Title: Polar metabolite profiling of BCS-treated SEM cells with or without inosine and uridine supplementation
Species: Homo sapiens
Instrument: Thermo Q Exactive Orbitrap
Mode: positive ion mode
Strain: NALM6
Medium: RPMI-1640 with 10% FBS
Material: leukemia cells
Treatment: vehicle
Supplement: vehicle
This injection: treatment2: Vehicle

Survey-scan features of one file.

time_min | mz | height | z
7.64 | 131.162 | 3.6e5 | -
7.64 | 231.048 | 3.6e5 | -
7.64 | 143.034 | 3.0e5 | -
7.64 | 115.050 | 2.8e5 | -
7.64 | 79.450 | 2.7e5 | -
7.64 | 456.135 | 2.7e5 | -
7.64 | 178.071 | 2.6e5 | -
7.64 | 80.049 | 2.1e5 | -
7.66 | 121.069 | 1.0e6 | -
7.66 | 132.059 | 8.3e5 | -
7.66 | 258.136 | 7.1e5 | -
7.66 | 71.073 | 6.9e5 | -
7.66 | 147.029 | 6.7e5 | -
7.66 | 658.065 | 6.6e5 | -
7.66 | 72.055 | 5.8e5 | -
7.66 | 253.104 | 4.7e5 | -
7.66 | 111.008 | 4.6e5 | -
7.66 | 236.076 | 4.4e5 | -
7.66 | 178.123 | 4.2e5 | -
7.66 | 70.065 | 3.9e5 | -
7.66 | 232.081 | 3.5e5 | -
7.66 | 664.057 | 3.2e5 | -
7.66 | 208.082 | 2.9e5 | -
7.66 | 605.062 | 2.9e5 | -
7.66 | 124.997 | 2.8e5 | -
7.66 | 371.041 | 2.7e5 | -
7.66 | 438.379 | 2.5e5 | -
7.66 | 79.006 | 2.3e5 | -
7.66 | 312.115 | 2.2e5 | -
7.66 | 377.166 | 2.1e5 | -
7.66 | 211.064 | 2.1e5 | -
7.66 | 303.068 | 2.1e5 | -
7.68 | 415.084 | 4.6e5 | -
7.68 | 97.028 | 4.3e5 | -
7.68 | 312.092 | 4.2e5 | -
7.68 | 550.063 | 4.2e5 | -
7.68 | 258.067 | 4.1e5 | -
7.68 | 134.077 | 4.1e5 | -
7.68 | 173.044 | 3.8e5 | -
7.68 | 197.044 | 3.6e5 | -
